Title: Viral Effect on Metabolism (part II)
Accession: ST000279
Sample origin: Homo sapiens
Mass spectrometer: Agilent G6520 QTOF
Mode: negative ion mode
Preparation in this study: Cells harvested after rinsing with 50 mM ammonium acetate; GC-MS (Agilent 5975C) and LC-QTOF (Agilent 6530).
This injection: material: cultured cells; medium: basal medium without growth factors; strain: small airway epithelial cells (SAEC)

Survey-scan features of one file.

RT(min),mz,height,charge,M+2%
6.92,249.030,5.4e3,-,-
7.19,180.066,1.3e4,-,-
7.20,249.034,4.2e3,-,-
7.25,118.051,1.0e4,-,-
7.29,203.023,4.6e3,-,-
7.29,343.094,4.6e3,-,-
7.37,167.043,3.0e4,-,-
7.45,335.094,6.6e3,1,-
7.55,314.115,1.4e4,-,-
7.55,497.136,9.2e3,1,-
7.57,128.037,2.4e4,-,-
7.57,109.040,7.4e3,-,-
7.60,127.051,7.3e4,-,-
7.62,145.062,7.9e5,1,1
7.62,313.112,1.0e5,-,-
7.62,649.215,3.7e3,-,-
7.65,329.086,2.8e4,-,-
7.65,481.162,1.4e4,-,-
7.65,351.069,4.3e3,-,-
7.70,330.092,4.1e3,-,-
7.82,357.132,1.1e4,-,-
7.84,183.017,8.0e3,1,-
8.05,121.029,3.8e3,1,-
8.07,387.045,3.9e3,-,-
8.32,218.994,5.0e3,-,-
8.34,982.993,6.4e4,1,4
8.34,966.997,4.5e4,1,3
8.34,805.985,3.2e4,1,-
8.34,1033.987,2.0e4,1,-
8.34,955.972,1.5e4,1,33
8.34,996.011,1.2e4,1,-
8.34,1176.235,9.8e3,1,-
8.34,1040.038,9.4e3,1,-
8.34,253.217,4.4e3,-,-
8.44,249.036,7.6e3,-,-
8.47,216.068,4.5e3,-,-
8.54,309.081,4.1e3,-,-
8.59,247.040,1.4e4,-,-
8.64,260.978,7.4e3,1,67
8.67,203.020,4.7e4,1,-
8.67,371.070,7.0e3,-,-
8.72,205.017,1.8e4,1,-
8.72,429.028,5.2e3,1,68
8.79,227.064,7.9e3,-,-
8.80,465.097,6.8e3,1,-
8.87,463.100,1.7e4,1,-
8.87,521.058,7.8e3,1,77
8.89,723.181,5.0e3,1,47
8.90,405.141,1.5e4,1,8
8.92,665.222,8.8e3,1,21
8.92,311.024,4.7e3,1,49
8.99,513.144,7.4e3,1,20
8.99,261.059,5.0e3,-,-
8.99,773.225,3.9e3,-,-
9.14,299.048,4.3e3,-,-
9.15,995.350,4.3e3,1,-
9.20,818.211,4.7e3,-,-
9.39,218.103,4.7e3,-,-
9.45,392.159,1.6e4,-,-
9.49,154.062,8.3e4,-,-
9.49,212.021,7.5e3,-,-
9.54,414.141,7.6e3,1,-
9.55,155.064,7.2e3,1,-
9.62,131.046,6.5e3,-,-
9.74,616.087,5.8e3,-,-
9.74,786.963,4.1e3,-,-
9.77,530.877,4.5e3,-,-
9.79,412.963,2.1e4,-,-
9.79,470.922,1.6e4,-,-
9.79,468.924,1.2e4,-,-
9.79,732.999,6.7e3,-,-
9.80,92.928,6.6e3,-,-
9.82,355.005,3.0e4,-,-
9.82,296.052,2.9e4,-,-
9.82,410.966,2.0e4,-,-
9.82,671.046,1.7e4,-,-
9.82,472.919,8.5e3,1,-
9.82,991.084,6.5e3,1,-
9.82,94.925,4.8e3,-,-
9.82,526.883,3.9e3,-,-
9.84,528.880,6.7e3,-,-
9.85,614.090,7.3e3,-,-
9.85,788.961,6.8e3,1,-
9.85,354.010,4.9e3,-,-
9.87,673.044,1.9e4,1,-
9.87,414.961,7.9e3,-,-
9.87,357.007,7.5e3,-,-
9.87,846.920,4.5e3,-,-
9.87,586.839,3.9e3,-,-
9.89,931.128,7.9e3,-,-
9.90,729.005,8.6e3,-,-
9.90,989.087,4.7e3,-,-
9.90,672.049,3.9e3,-,-
9.92,295.050,2.9e5,-,-
9.92,613.088,3.3e4,-,-
9.92,731.002,1.1e4,1,-
9.94,615.085,2.5e4,-,-
9.94,556.132,1.2e4,-,-
9.94,675.041,7.5e3,-,-
9.94,993.081,3.9e3,-,-
9.95,353.008,4.2e4,-,-
9.95,933.125,9.1e3,-,-
9.95,617.083,6.9e3,1,-
9.95,790.958,5.4e3,-,-
9.95,848.917,4.1e3,1,56
9.99,297.047,1.0e5,1,6
9.99,173.104,1.9e4,-,-
10.00,411.201,4.3e3,-,-
10.02,116.972,7.8e3,-,-
10.02,935.123,4.3e3,1,-
10.04,374.989,7.1e3,-,-
10.04,1049.042,4.5e3,-,-
10.04,877.164,3.9e3,1,-
10.05,557.126,2.4e4,1,-
10.05,873.169,1.3e4,1,86
10.05,1193.207,3.9e3,1,57
10.07,555.129,5.1e4,-,-
10.07,187.042,4.0e4,1,3
10.07,815.210,2.7e4,1,54
10.07,186.044,1.0e4,-,-
10.07,377.050,9.0e3,-,-
10.07,376.986,5.1e3,1,-
10.09,146.982,7.4e3,-,-
10.10,317.031,2.0e4,1,42
10.10,1075.292,8.2e3,-,-
10.10,1133.250,5.5e3,1,98
10.12,407.062,5.0e3,1,40
10.14,1077.290,5.4e3,1,25
10.14,635.069,4.7e3,1,-
10.15,171.027,1.3e4,-,-
10.15,89.025,5.1e3,-,-
10.15,399.033,4.3e3,-,-
10.15,1076.294,3.8e3,-,-
10.17,577.110,1.0e4,1,-
10.17,431.106,4.8e3,-,-
10.19,609.184,5.2e3,1,-
10.19,661.097,4.9e3,-,-
10.20,349.104,2.8e4,1,8
10.20,371.086,8.3e3,1,-
10.20,837.191,5.3e3,1,-
10.20,201.037,4.0e3,-,-
10.22,131.081,5.0e3,-,-
10.27,839.233,3.9e3,-,-
10.32,320.096,2.3e4,-,-
10.34,839.251,5.0e3,-,-
10.34,565.102,4.5e3,-,-
10.35,649.300,4.0e3,-,-
10.37,423.078,1.7e4,1,-
10.37,433.183,6.8e3,1,12
10.39,683.156,6.8e3,1,-
10.39,255.107,3.8e3,-,-
10.40,401.096,4.3e4,-,-
10.40,136.007,6.1e3,-,-
10.40,781.232,4.9e3,1,-
10.40,861.235,4.6e3,-,-
10.42,601.155,1.4e4,1,-
10.42,483.099,1.4e4,1,11
10.42,685.139,8.1e3,-,-
10.42,767.142,4.5e3,1,-
10.44,257.055,1.1e4,-,-
10.45,388.115,2.0e4,-,-
10.45,321.092,1.0e4,-,-
10.47,319.094,1.8e5,-,-
10.47,260.075,1.7e4,-,-
10.47,759.250,1.4e4,-,-
10.47,863.217,1.3e4,-,-
10.47,661.173,9.1e3,-,-
10.47,780.235,7.9e3,-,-
10.47,402.098,6.9e3,-,-
10.47,1145.279,5.5e3,-,-
10.49,497.171,4.5e5,1,-
10.49,579.173,2.3e4,1,15
10.49,500.171,1.0e4,1,-
10.49,1123.297,7.5e3,-,-
10.50,237.091,3.2e6,1,5
10.50,1017.333,3.3e4,1,30
10.50,521.151,8.0e3,-,-
10.50,505.080,7.2e3,-,-
10.50,342.078,7.0e3,-,-
10.50,995.350,5.2e3,1,28
10.52,520.156,1.3e4,-,-
10.52,235.076,8.7e3,-,-
10.54,757.251,6.8e4,1,-
10.54,499.169,5.0e4,-,-
10.54,864.219,4.9e3,-,-
10.54,760.252,4.2e3,1,-
10.54,343.074,3.7e3,-,-
10.55,475.189,1.4e5,1,12
10.55,341.076,4.6e4,-,-
10.55,779.233,2.5e4,-,-
10.55,1039.314,1.0e4,1,35
10.57,425.061,5.4e3,-,-
10.60,519.153,5.8e4,-,-
10.60,541.135,1.7e4,-,-
10.60,261.070,9.6e3,1,-
10.60,648.193,4.8e3,-,-
10.62,259.073,1.6e5,-,-
10.63,603.137,1.2e4,-,-
10.63,885.198,8.3e3,1,25
10.63,907.180,5.5e3,-,-
10.65,542.138,4.5e3,-,-
10.67,625.117,1.5e4,1,16
10.67,707.118,4.7e3,-,-
10.68,507.061,8.9e3,1,-
10.70,381.067,1.0e4,-,-
10.70,589.064,4.9e3,1,-
10.72,299.065,2.2e4,1,-
10.72,449.161,1.9e4,1,13
10.72,647.100,1.1e4,1,-
10.72,487.030,4.2e3,-,-
10.73,410.097,5.0e3,-,-
10.73,731.083,4.6e3,1,-
10.75,365.036,2.4e4,1,-
10.75,447.039,8.9e3,1,-
10.75,753.064,5.0e3,1,16
10.77,405.028,1.2e4,1,12
10.77,529.042,5.1e3,1,-
10.77,432.079,4.2e3,-,-
10.77,689.399,3.8e3,-,-
10.78,471.000,9.0e3,1,9
10.82,510.992,6.2e3,-,-
10.82,576.965,5.0e3,-,-
10.82,263.011,3.8e3,-,-
10.83,210.038,6.6e3,-,-
10.83,387.025,4.0e3,1,-
10.85,128.035,1.5e5,1,-
10.87,141.017,1.3e5,-,-
10.87,181.008,9.7e3,-,-
10.87,345.013,7.4e3,-,-
10.88,59.014,3.3e4,-,-
10.88,286.973,9.0e3,-,-
10.90,305.023,7.5e3,-,-
10.92,328.984,1.4e4,-,-
10.92,150.017,1.3e4,1,-
10.92,352.944,7.7e3,-,-
10.92,223.019,7.2e3,-,-
10.92,142.020,7.2e3,-,-
10.92,410.986,7.2e3,-,-
10.92,340.106,6.6e3,-,-
10.92,232.020,5.2e3,-,-
10.92,392.935,4.0e3,-,-
10.95,270.942,9.8e3,-,-
10.95,193.059,5.4e3,1,-
10.97,434.946,5.1e3,-,-
10.97,255.981,4.8e3,-,-
11.00,310.933,5.6e3,-,-
11.02,294.903,1.6e4,1,-
11.02,400.866,1.1e4,1,-
11.02,204.970,9.0e3,-,-
11.02,334.895,8.4e3,-,-
11.02,506.830,4.2e3,-,-
11.02,164.978,3.8e3,-,-
11.03,246.981,2.0e4,1,-
11.03,368.975,7.4e3,-,-
11.03,198.965,5.8e3,-,-
11.03,440.859,4.0e3,-,-
11.05,228.931,1.0e4,-,-
11.07,376.906,4.1e3,1,-
11.08,188.939,3.0e4,1,-
11.08,612.795,4.3e3,-,-
11.12,122.967,6.6e3,-,-
11.18,502.982,4.1e3,-,-
11.20,568.954,4.2e3,1,-
11.22,145.098,1.2e5,-,-
11.22,227.101,2.4e4,1,-
11.22,185.091,1.2e4,1,-
11.22,462.990,6.8e3,-,-
11.22,333.065,5.9e3,-,-
11.22,203.056,4.2e3,-,-
11.23,167.080,1.1e4,1,-
11.23,313.185,1.1e4,1,-
11.23,357.026,9.5e3,1,-
11.23,267.093,8.2e3,1,-
11.23,291.056,7.5e3,1,-
11.23,263.067,4.6e3,-,-
11.25,251.062,5.7e3,-,-
11.25,309.103,4.2e3,-,-
11.27,146.101,9.5e3,1,-
11.27,397.018,5.9e3,-,-
11.37,116.964,5.1e3,-,-
11.50,176.983,1.4e4,-,-
11.77,357.170,6.9e3,-,-
11.92,177.039,3.9e3,-,-
11.95,262.954,4.4e3,-,-
12.07,980.017,4.0e5,1,-
12.07,982.995,2.4e4,1,-
12.07,1033.987,1.0e4,1,-
12.07,1040.039,8.3e3,1,-
12.07,955.972,7.0e3,1,42
12.07,1176.234,4.9e3,1,-
12.08,880.022,6.0e3,-,-
12.12,135.030,6.3e3,-,-
12.15,154.946,5.2e3,-,-
12.40,156.990,7.6e3,-,-
12.47,151.026,6.0e3,-,-
12.53,172.957,1.0e4,-,-
12.55,195.051,6.9e3,-,-
12.62,247.043,7.0e3,-,-
12.75,326.851,4.5e3,-,-
12.78,204.913,1.8e4,1,-
12.78,220.887,1.1e4,-,-
12.87,333.059,4.5e3,1,-
12.93,154.916,3.8e3,-,-
13.05,416.268,3.7e3,-,-
13.08,122.968,7.9e3,-,-
13.10,138.941,1.2e4,-,-
13.12,176.045,7.7e3,-,-
13.13,154.012,1.2e4,-,-
13.15,169.986,5.7e3,-,-
13.17,132.030,3.3e4,1,-
13.20,289.965,5.2e3,-,-
13.22,301.064,8.0e3,1,-
13.22,317.040,4.2e3,-,-
13.25,375.017,1.5e4,1,-
13.25,544.051,5.1e3,1,15
13.27,168.027,6.5e4,1,-
13.27,184.001,3.4e4,1,10
13.27,353.035,2.9e4,1,11
13.27,337.061,2.4e4,1,-
13.27,390.991,9.0e3,1,20
13.27,102.056,7.3e3,1,-
13.27,208.020,6.2e3,-,-
13.27,560.026,5.1e3,1,-
13.28,146.046,5.9e5,1,1
13.28,315.080,7.9e4,1,-
13.28,128.035,6.8e4,1,1
13.28,331.054,4.4e4,1,10
13.28,359.044,9.7e3,1,-
13.28,369.008,8.1e3,1,20
13.32,831.136,1.1e4,1,11
13.32,869.092,4.5e3,1,21
13.33,223.994,8.3e3,-,-
13.33,847.110,6.5e3,1,20
13.33,853.117,4.0e3,1,-
13.35,540.052,4.7e4,1,5
13.37,662.100,3.7e4,1,-
13.40,562.034,9.1e3,1,7
13.40,578.007,7.3e3,1,-
13.43,160.061,4.6e3,-,-
13.52,188.939,5.7e3,-,-
13.62,122.968,7.7e3,-,-
13.70,416.269,4.1e3,-,-
13.73,96.970,4.5e3,-,-
13.75,168.039,4.6e3,1,-
13.77,182.059,4.5e3,-,-
14.00,175.043,6.5e4,-,-
14.00,275.123,9.7e3,1,6
14.07,274.103,4.5e3,-,-
14.12,204.913,1.0e4,-,-
14.20,138.941,1.0e4,-,-
14.27,220.887,7.5e3,-,-
14.48,176.045,8.4e3,-,-
14.60,247.048,4.3e3,-,-
14.72,695.077,6.0e3,-,-
14.73,673.096,1.5e4,1,23
14.73,128.035,1.0e4,-,-
14.73,260.088,5.9e3,-,-
14.73,160.007,4.8e3,-,-
14.73,210.088,3.9e3,-,-
14.75,344.031,6.3e4,1,13
14.75,635.140,4.8e4,1,14
14.75,366.013,1.7e4,-,-
14.75,143.046,1.3e4,1,-
14.75,657.121,1.2e4,1,17
14.75,228.098,7.9e3,-,-
14.75,177.040,5.3e3,-,-
14.75,689.069,4.7e3,1,32
14.75,711.052,4.4e3,1,33
14.77,306.076,1.3e6,1,6
14.77,328.057,9.7e4,1,7
14.77,272.088,5.2e4,1,-
14.77,651.114,3.0e4,1,21
14.77,350.039,1.2e4,-,-
14.77,254.077,7.9e3,-,-
14.77,288.065,7.2e3,1,-
14.77,679.103,3.6e3,1,18
14.78,381.986,7.2e3,-,-
14.87,387.995,4.8e3,-,-
14.95,248.973,1.5e4,1,-
15.02,383.034,5.3e3,-,-
15.02,346.076,4.1e3,-,-
15.03,172.036,2.8e4,2,-
15.03,345.079,2.8e4,-,-
15.05,367.061,8.6e3,1,13
15.05,173.034,4.1e3,2,-
15.22,338.085,6.0e3,1,19
15.27,247.050,4.0e3,-,-
15.28,233.047,4.0e3,-,-
15.30,204.913,6.7e3,-,-
15.35,329.031,1.2e4,1,5
15.42,188.056,3.1e4,1,-
15.43,210.030,5.6e3,-,-
15.45,174.042,1.5e4,-,-
15.45,232.011,4.6e3,-,-
15.50,161.045,1.5e4,-,-
15.53,353.049,7.5e3,1,9
15.55,129.020,4.1e3,-,-
15.57,147.030,1.4e4,-,-
15.57,613.138,6.8e3,1,-
15.63,133.014,1.3e5,1,1
